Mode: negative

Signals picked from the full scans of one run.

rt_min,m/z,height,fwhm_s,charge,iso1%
4.03,508.096,7.9e0,2,-,-
4.05,975.374,5.6e1,3,-,-
4.06,339.114,6.1e1,3,-,-
4.06,355.110,5.6e1,3,-,-
4.06,469.006,2.4e1,2,-,-
4.06,207.028,1.2e1,3,-,-
4.07,620.013,5.1e0,3,-,-
4.08,385.122,3.2e1,5,-,-
4.08,512.137,1.7e1,4,-,-
4.08,223.062,1.3e1,6,-,-
4.09,115.924,1.1e1,5,-,-
4.10,193.052,4.3e1,3,-,-
4.10,747.254,2.9e1,4,-,-
4.10,447.210,6.1e0,4,-,-
4.11,102.952,2.3e1,27,-,-
4.11,206.978,1.3e1,7,-,-
4.11,509.073,1.0e1,5,-,-
4.12,146.945,1.7e1,4,-,-
4.12,145.929,6.1e0,5,-,-
4.13,650.075,1.2e1,6,-,-
4.13,103.924,1.1e1,11,-,-
4.13,532.122,1.1e1,5,-,-
4.13,134.992,1.0e1,5,-,-
4.13,381.087,9.1e0,3,-,-
4.13,763.287,8.1e0,2,-,-
4.14,551.180,5.6e1,8,-,-
4.14,116.932,4.1e1,17,1,15
4.14,709.198,1.1e1,4,-,-
4.14,468.122,5.1e0,4,-,-
4.14,455.114,1.1e1,5,-,-
4.14,173.872,7.1e0,5,-,-
4.15,1342.350,5.5e1,4,-,-
4.15,267.091,3.2e1,4,-,-
4.15,991.389,1.3e1,3,-,-
4.15,827.262,1.2e1,3,-,-
4.17,118.994,1.1e1,10,-,-
4.17,1395.224,6.1e0,3,-,-
4.18,1341.334,6.3e1,4,-,-
4.19,172.100,4.7e1,4,-,-
4.19,730.236,7.1e0,4,-,-
